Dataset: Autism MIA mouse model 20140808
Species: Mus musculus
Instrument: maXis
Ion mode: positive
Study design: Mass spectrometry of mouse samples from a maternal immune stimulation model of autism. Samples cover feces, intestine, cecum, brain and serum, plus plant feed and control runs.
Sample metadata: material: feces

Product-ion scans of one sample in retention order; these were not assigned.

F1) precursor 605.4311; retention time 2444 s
53.9821 206
154.1261 247
159.9743 210
285.1179 247
293.2602 195
408.2709 243
602.2750 206
602.4772 449
603.4127 999
605.4282 853

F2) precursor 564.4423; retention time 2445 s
78.9468 185
150.9264 199
202.1201 319
393.2132 194
429.3370 216
548.4036 481
561.3817 299
562.3559 208
562.4181 458
564.4415 999

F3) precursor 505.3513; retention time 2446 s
118.1254 194
163.1460 177
242.1210 197
289.1068 177
465.3194 246
502.3599 263
502.4414 325
503.3481 266
503.4440 414
505.3510 999

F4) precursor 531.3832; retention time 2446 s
219.1949 153
229.1589 162
517.3318 174
528.3270 208
528.3668 156
529.3300 272
529.3630 498
529.4033 247
529.4619 156
531.3857 999

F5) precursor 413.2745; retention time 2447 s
151.0801 753
204.1794 652
239.2422 724
285.2116 680
298.1357 869
327.1803 666
371.3156 912
411.2687 840
411.3263 680
413.2745 999

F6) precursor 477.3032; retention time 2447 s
131.0857 452
228.1337 412
234.1390 468
258.1992 444
305.2191 412
388.3230 404
389.1816 396
474.2794 452
475.3193 817
477.3023 999

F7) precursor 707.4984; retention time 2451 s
111.0928 305
184.0729 999
567.4951 300
694.3513 300
704.5851 507
705.4103 492
705.4276 399
705.4835 404
705.5440 331
705.5784 885

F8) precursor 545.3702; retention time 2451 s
60.9907 199
111.0802 184
219.1683 203
232.0878 199
261.3109 195
374.2023 218
501.5208 188
529.3768 192
543.3614 387
545.3684 999

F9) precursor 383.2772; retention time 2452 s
107.0869 88
145.0940 94
187.1610 107
193.0553 90
215.1424 86
257.2321 86
380.3280 84
381.2916 140
381.4106 82
383.2759 999

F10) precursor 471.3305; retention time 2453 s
202.1135 100
357.2516 86
383.2654 94
428.1539 77
432.3692 89
445.1473 82
469.3270 222
469.3703 87
469.3821 187
471.3275 999

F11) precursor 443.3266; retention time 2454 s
105.0676 142
131.0562 137
175.1567 137
183.0921 145
188.8105 147
220.2030 145
405.3124 150
441.3632 177
441.4130 175
443.3228 999

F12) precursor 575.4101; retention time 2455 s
195.1772 155
197.0931 172
403.2314 172
457.3111 155
491.8645 169
520.2435 152
572.3494 267
573.3983 425
573.5008 152
575.4067 999

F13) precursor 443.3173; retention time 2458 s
107.0839 79
150.9334 82
165.0513 83
189.1670 79
205.1892 82
300.2290 89
426.3409 93
440.3187 80
441.3307 123
443.3168 999

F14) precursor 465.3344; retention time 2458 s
188.1169 205
203.1181 205
217.1507 194
226.1227 187
256.1742 179
329.2407 187
356.2259 201
463.2110 205
463.3421 289
465.3304 999

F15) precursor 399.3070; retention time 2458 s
169.1018 243
174.1283 414
196.1007 262
210.1464 233
213.1607 224
252.2841 257
333.2178 219
336.0076 228
397.2948 214
399.3072 999

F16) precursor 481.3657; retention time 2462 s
195.0996 190
203.1273 198
246.0445 202
391.2003 222
421.2948 202
466.3465 324
478.4529 291
479.2981 643
479.3425 999
481.3594 667

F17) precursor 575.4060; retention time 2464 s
299.2049 232
301.2068 215
443.3336 223
445.4037 257
563.2930 219
572.4197 282
573.3770 303
573.4258 236
573.5001 303
575.4030 999

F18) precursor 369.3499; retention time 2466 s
139.1421 341
161.1366 428
193.1962 357
229.2101 380
243.2082 420
299.1218 428
367.1546 357
367.1813 547
367.2342 753
369.3451 999

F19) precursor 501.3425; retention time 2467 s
118.9676 166
131.0859 145
188.0981 155
203.1127 148
240.1051 148
454.6964 148
499.2367 200
499.3437 269
499.3961 435
501.3358 999

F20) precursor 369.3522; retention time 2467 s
105.0677 374
147.1082 587
189.1030 351
299.2013 412
299.2460 359
324.3357 442
367.1833 458
367.2337 557
367.3156 709
369.3564 999

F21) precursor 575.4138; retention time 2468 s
194.0570 222
218.1543 207
234.1071 229
561.2089 314
572.3461 296
573.3857 355
573.4165 278
573.4371 278
573.4767 451
575.4127 999

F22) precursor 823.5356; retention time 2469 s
57.8897 812
157.1226 812
220.9178 999
376.2174 828
393.2369 796
439.2436 858
790.3365 843
819.5883 858
820.4981 828
821.4846 796

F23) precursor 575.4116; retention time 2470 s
199.1307 230
369.2492 248
457.8685 243
489.3454 230
572.3925 234
572.4585 230
573.2603 230
573.3793 469
573.4338 354
575.4085 999

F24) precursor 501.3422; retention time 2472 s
147.0892 181
159.0830 209
191.1872 209
216.1456 198
217.1408 195
293.2164 188
463.3269 359
499.3386 289
499.3864 999
501.3398 981

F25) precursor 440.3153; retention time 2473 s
134.0578 373
187.1506 360
189.1197 360
215.1255 353
221.1694 380
245.2381 380
271.1844 346
424.2889 460
438.2578 446
440.3205 999

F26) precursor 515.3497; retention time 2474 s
148.0722 616
190.1215 714
232.1217 360
321.1164 398
327.2240 368
354.2441 383
455.3244 398
512.3057 398
512.3550 563
513.3308 999

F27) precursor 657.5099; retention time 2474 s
147.1204 386
151.0266 393
249.1142 386
300.2170 482
349.2154 413
372.2786 386
377.3137 420
478.2246 379
655.4622 930
657.5058 999

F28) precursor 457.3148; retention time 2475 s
227.1858 158
273.1819 186
340.2055 171
423.2965 168
437.2065 226
438.2049 233
455.2196 608
455.3229 270
455.3472 258
457.3106 999

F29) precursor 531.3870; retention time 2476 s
169.1434 284
202.1306 264
247.1158 279
417.7469 274
485.2975 975
503.3357 274
510.1529 269
529.3705 578
529.4276 279
531.3837 999

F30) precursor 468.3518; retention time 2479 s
174.0902 999
190.1245 552
279.2056 434
329.6883 361
333.2477 368
363.7335 414
407.2393 618
465.3175 572
466.3199 394
468.3449 940

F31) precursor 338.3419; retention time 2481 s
89.9464 203
135.1185 253
184.1643 217
223.2049 240
239.1259 244
283.1433 221
304.3199 221
321.3136 267
336.2774 271
338.3399 999

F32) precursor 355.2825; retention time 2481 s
159.9691 155
164.1533 200
239.2674 168
319.3437 159
338.3401 305
338.3458 416
339.3460 356
353.2625 476
353.3084 200
355.2819 999

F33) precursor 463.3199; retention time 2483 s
109.1025 259
202.1211 292
380.0490 251
380.2041 350
380.2312 292
407.2340 300
461.2706 304
461.3378 300
461.3837 386
463.3206 999

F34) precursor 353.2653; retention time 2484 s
117.0752 135
123.1041 141
171.9894 135
311.2794 141
321.3226 221
338.3528 332
339.3657 126
346.3612 138
351.1794 200
353.2649 999

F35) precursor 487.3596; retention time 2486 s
135.0860 166
189.0807 173
205.1350 195
250.1251 166
282.1469 224
359.2042 173
364.1859 179
484.9869 170
485.3452 772
487.3593 999

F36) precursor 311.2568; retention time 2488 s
125.1021 492
133.1036 605
147.1080 788
183.0569 577
203.1350 506
233.2434 520
257.2478 506
309.1385 549
309.2234 478
311.2527 999

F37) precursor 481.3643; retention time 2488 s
218.1558 277
228.2538 150
252.2306 207
439.3473 144
462.4613 243
478.3675 144
479.3432 331
479.4421 218
479.4664 340
481.3624 999

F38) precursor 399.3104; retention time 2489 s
141.0910 182
169.0373 178
188.1498 169
199.1449 202
218.1129 157
312.2873 190
385.2677 161
390.2886 178
397.3020 537
399.3088 999

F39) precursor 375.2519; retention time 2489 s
156.1345 471
162.1343 380
179.0944 471
242.1613 339
271.0888 347
307.1746 380
355.2586 388
372.2473 454
373.2090 396
375.2483 999

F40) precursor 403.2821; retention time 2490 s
60.0702 360
187.0767 285
244.1333 297
329.2914 291
385.2608 428
385.2931 411
386.2710 342
400.3342 331
401.3284 457
403.2790 999

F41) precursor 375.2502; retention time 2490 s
165.0412 240
176.1053 216
255.2332 195
284.2386 170
315.2370 299
322.2607 195
372.3471 182
373.2227 278
373.3227 195
375.2484 999

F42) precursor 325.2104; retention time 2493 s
99.0460 194
123.1130 218
198.1277 194
202.1248 233
218.8860 184
275.0219 228
293.2498 267
310.3157 228
323.2003 160
325.2123 999

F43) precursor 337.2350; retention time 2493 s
109.0984 246
187.1012 296
261.2469 257
265.0304 257
318.3037 257
321.2443 262
333.2327 307
335.2579 246
335.3144 246
337.2343 999

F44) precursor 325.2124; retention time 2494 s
120.0806 247
121.1003 252
167.0396 258
241.0578 220
254.1669 215
272.8037 279
292.2494 236
293.2701 258
312.1607 252
325.2114 999

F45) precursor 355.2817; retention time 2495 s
99.0816 199
135.1139 165
177.1518 150
223.2050 161
293.2190 192
331.2861 173
338.3475 263
353.2679 173
353.3009 154
355.2821 999

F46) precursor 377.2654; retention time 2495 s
104.9759 310
127.0356 500
141.1618 539
146.0561 500
262.2219 390
297.2574 430
323.1894 399
332.1444 420
375.2477 999
375.2914 340

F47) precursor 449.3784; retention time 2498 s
177.0930 966
203.1261 883
236.7636 999
265.1299 766
289.1465 866
348.0573 749
393.8940 816
409.3789 799
447.2585 866
447.2940 982

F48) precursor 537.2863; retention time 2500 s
437.2665 121
509.2917 342
510.2916 195
510.3256 123
511.2986 120
521.2795 114
522.2603 174
523.2642 114
535.3865 168
537.2850 999

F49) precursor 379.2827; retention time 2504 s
109.0651 93
123.0622 89
136.1236 93
185.1453 94
201.1704 93
226.1170 98
327.2955 99
377.2685 374
377.3116 129
379.2813 999

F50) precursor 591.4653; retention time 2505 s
294.1025 335
574.4135 340
575.4145 340
576.4374 644
577.4471 694
588.3991 335
588.4985 350
589.3062 335
589.3998 779
591.4678 999

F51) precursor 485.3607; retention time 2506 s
165.0873 116
210.9951 105
219.1669 129
231.1509 120
417.2717 129
433.7102 131
482.3337 207
483.3242 116
483.3629 189
485.3571 999

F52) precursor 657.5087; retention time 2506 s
202.1239 168
381.3024 210
544.5924 157
599.4200 197
639.4274 155
654.4782 189
654.5182 226
655.3636 163
655.4855 570
657.5044 999

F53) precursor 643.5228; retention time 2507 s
349.1640 297
364.1866 279
614.4689 335
630.4891 683
640.4204 274
640.4315 283
640.4738 325
641.4924 939
643.5142 381
643.5262 999

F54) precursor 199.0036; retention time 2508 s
61.0203 343
136.0124 293
148.9771 668
150.9739 524
158.9747 562
160.9699 418
169.1022 375
183.0950 312
184.1080 368
199.0025 999

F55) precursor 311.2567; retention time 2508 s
88.1042 39
174.1163 121
178.0000 132
213.8468 139
228.1881 128
293.2433 89
309.1361 128
309.1705 168
311.2537 999

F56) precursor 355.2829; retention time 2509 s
75.8904 73
121.1033 93
165.1741 86
263.2272 86
287.1258 84
298.0055 82
304.8338 75
334.3008 84
339.2887 197
355.2805 999

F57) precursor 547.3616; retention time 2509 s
211.0990 163
279.1527 126
465.3753 136
474.8373 163
478.4068 139
482.3160 163
503.2306 126
545.3788 446
545.4737 126
547.3647 999

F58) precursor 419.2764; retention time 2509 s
163.0877 182
239.1662 168
275.2166 168
306.3250 175
307.7849 158
352.3218 206
357.3268 199
410.8542 158
416.3134 158
419.2725 999

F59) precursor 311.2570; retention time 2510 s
104.0125 286
145.9096 280
185.1183 225
237.1317 238
249.1077 250
250.1696 268
306.3215 213
309.1231 621
309.1968 286
311.2574 999

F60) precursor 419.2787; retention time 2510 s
119.0870 115
178.9988 122
251.0826 115
282.1409 159
306.0537 117
322.2253 129
324.3181 117
381.1354 150
416.3185 177
419.2787 999

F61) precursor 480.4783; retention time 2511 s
174.1530 296
176.1055 270
218.1536 624
252.2286 555
271.2495 270
283.2619 270
462.4698 930
463.4701 883
477.3406 333
480.4745 999

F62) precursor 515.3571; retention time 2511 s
145.0981 155
161.1182 146
218.1513 146
234.1478 168
363.2943 222
384.3135 155
501.4237 158
512.3853 195
513.3674 207
515.3512 999

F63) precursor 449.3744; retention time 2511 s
209.0729 335
236.0827 335
252.0887 414
268.2222 342
379.2767 710
380.2774 447
381.2650 506
447.2907 631
447.3834 408
449.3754 999

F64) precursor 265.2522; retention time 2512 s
86.0447 417
121.1005 391
133.0971 243
149.1339 391
223.1164 217
247.2380 209
250.1385 235
263.1220 999
263.1728 200
263.2276 287

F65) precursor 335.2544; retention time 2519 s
140.1005 357
141.0364 299
181.1516 299
221.1182 306
266.0473 335
287.1824 314
318.0832 350
332.3252 547
333.3259 408
335.2541 999

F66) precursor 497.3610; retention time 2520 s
149.1358 433
202.1131 480
218.1273 527
242.1176 653
332.2128 401
484.2987 999
484.3346 417
494.3137 472
495.3386 779
497.3610 739

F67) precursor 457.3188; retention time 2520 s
287.1487 204
327.1654 253
398.9780 220
437.2018 261
454.3260 228
455.2054 318
455.2614 216
455.2961 347
455.3418 261
457.3207 999

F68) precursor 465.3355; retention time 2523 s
109.1087 533
237.2081 572
291.2475 553
381.2320 514
411.7774 504
445.3610 728
446.3561 514
452.3372 553
463.3161 999
463.3652 543

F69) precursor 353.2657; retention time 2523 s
135.1119 136
202.1336 113
240.9163 131
264.2577 145
297.2409 96
338.3379 99
341.9134 107
351.1523 99
351.1904 200
353.2626 999

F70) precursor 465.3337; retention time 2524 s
109.0653 218
232.1278 243
268.1703 227
277.0806 222
349.3325 239
393.2884 227
463.3033 474
463.3326 227
463.3713 348
465.3327 999

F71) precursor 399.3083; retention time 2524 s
111.0868 181
141.1267 138
149.0490 128
156.1373 158
332.9791 145
333.2586 131
382.2701 145
397.2928 217
397.3039 135
399.3077 999

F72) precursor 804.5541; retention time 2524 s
146.9826 260
477.1994 165
600.5153 213
621.4868 209
622.4812 177
800.5860 177
801.4686 303
802.4960 206
802.5587 250
804.5545 999

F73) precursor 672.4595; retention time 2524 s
218.0575 363
333.1932 479
601.3732 383
668.5203 410
669.4378 588
669.4954 691
670.4041 452
670.5086 999
670.6130 383
672.4592 951

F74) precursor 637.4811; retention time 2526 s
192.0374 366
232.1358 373
602.4656 413
616.4952 373
618.4735 400
634.4712 593
635.3456 420
635.4662 839
635.5477 493
637.4816 999

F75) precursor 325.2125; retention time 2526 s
62.9030 130
170.1947 91
188.1114 141
251.1483 137
267.0343 116
292.2593 151
322.3710 91
323.1820 148
323.2515 134
325.2086 999

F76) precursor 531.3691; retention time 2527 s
127.8323 196
137.0589 169
218.1215 176
292.1744 193
417.3735 216
418.3824 279
529.3337 342
529.3743 252
529.3860 382
531.3705 999

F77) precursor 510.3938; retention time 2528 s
216.1375 567
282.2410 309
342.1704 331
357.2291 320
375.2248 892
386.2738 819
387.2681 331
437.2162 314
492.3593 309
510.3976 999

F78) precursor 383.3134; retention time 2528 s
121.1288 636
130.0656 651
162.0812 606
172.1069 636
172.2009 999
233.2316 742
235.2371 697
324.1377 666
380.3437 893
381.2657 742

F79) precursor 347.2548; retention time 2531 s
95.0811 289
167.0755 155
178.1243 183
217.1096 255
330.1831 333
345.1151 139
345.1723 294
345.2472 189
347.2557 999

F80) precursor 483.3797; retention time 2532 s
174.1078 198
218.1427 174
218.1711 156
252.2290 174
439.2461 140
440.2430 142
462.4632 342
480.4587 152
481.3614 626
483.3759 999

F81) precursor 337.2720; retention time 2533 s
125.1332 86
128.1023 109
149.1311 107
187.0956 90
232.0697 81
253.1691 92
266.9694 86
276.9706 81
335.2591 631
337.2716 999

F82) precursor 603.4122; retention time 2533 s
181.0180 202
301.2162 199
325.2212 205
331.2280 167
600.4000 444
600.4120 246
600.4333 167
600.4717 656
601.4626 306
603.4111 999

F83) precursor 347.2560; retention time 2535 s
153.1031 240
202.1161 543
225.1580 344
237.1437 232
285.7591 352
289.1743 304
309.2095 240
345.1484 248
345.6880 360
347.2553 999

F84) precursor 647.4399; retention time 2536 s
202.1275 251
337.2764 355
367.2194 234
509.4533 543
510.4497 330
630.4788 477
643.9250 313
644.4316 272
644.4931 430
645.4854 999

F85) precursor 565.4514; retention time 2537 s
469.3296 558
498.9060 483
501.3473 500
521.2739 516
533.2678 524
562.3459 699
563.2681 566
563.3889 999
563.4394 833
565.4576 991

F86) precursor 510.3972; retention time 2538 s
113.1055 638
141.0414 602
323.2109 638
370.2436 843
387.2462 590
430.1845 602
440.3291 602
494.3625 999
506.3375 614
508.3065 746

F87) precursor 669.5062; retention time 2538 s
260.1360 356
337.2735 718
384.3716 375
562.4384 350
597.4240 431
666.5121 774
667.4907 631
667.5020 612
667.5455 487
669.5050 999

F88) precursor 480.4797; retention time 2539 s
196.8254 236
244.1269 260
252.2333 476
254.2493 366
453.3674 252
462.4639 633
463.4615 358
477.3413 287
478.4668 236
480.4796 999

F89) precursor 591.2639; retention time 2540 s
147.1194 147
457.3267 154
477.2160 259
477.2526 186
518.2313 176
531.2420 340
551.2610 276
589.3901 293
589.4822 203
591.2619 999

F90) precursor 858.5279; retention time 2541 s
207.9965 999
413.3568 373
433.2172 406
478.2328 380
673.5136 353
842.4917 393
855.6732 393
856.2050 460
856.6078 460
858.5265 853

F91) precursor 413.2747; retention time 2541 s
97.1024 999
155.0069 913
194.9526 758
222.1963 844
239.0001 706
257.1843 758
320.2614 896
410.3505 741
411.2788 741
411.3087 879

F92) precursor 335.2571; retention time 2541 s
151.1437 13
221.8910 12
253.1409 12
274.7285 13
284.7954 11
314.8083 12
321.7791 12
332.6666 16
333.3300 15
335.2561 999

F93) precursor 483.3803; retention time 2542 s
121.0937 111
203.0757 96
253.2371 129
462.4614 412
463.4681 209
480.4865 116
481.2754 136
481.3653 861
481.4768 153
483.3813 999

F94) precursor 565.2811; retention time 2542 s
151.0997 282
383.2614 200
507.2480 227
538.3104 200
541.3762 212
562.4080 294
563.3361 235
563.3748 286
563.4255 290
565.2792 999

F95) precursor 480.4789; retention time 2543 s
252.2301 675
253.2320 245
268.2637 199
383.2776 188
462.4622 999
463.4679 333
477.3302 202
477.3691 228
478.4533 188
480.4775 344

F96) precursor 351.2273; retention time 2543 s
105.0714 163
184.0129 159
198.1775 194
216.9452 175
240.8227 214
291.2333 171
327.9029 159
331.1986 163
349.1750 225
351.2265 999

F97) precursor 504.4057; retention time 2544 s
48.0423 348
116.0686 348
137.0595 651
271.0718 355
292.3134 370
390.3559 511
502.3458 999
502.3898 592
502.4497 363
504.4042 681

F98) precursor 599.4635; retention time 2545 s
102.0925 337
249.1508 337
279.2050 319
282.1866 360
287.1951 426
443.3354 313
596.4092 804
597.2623 467
597.4691 775
599.4639 999

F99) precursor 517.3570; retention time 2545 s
237.0483 169
258.1870 176
437.2812 189
479.3364 173
514.3724 169
515.2432 226
515.3576 504
515.3663 979
515.4347 196
517.3497 999

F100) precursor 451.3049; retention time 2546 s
161.1003 354
341.1227 411
346.7314 443
380.2940 379
391.2728 443
407.1623 338
437.1976 556
449.2127 548
449.3738 508
451.3032 999
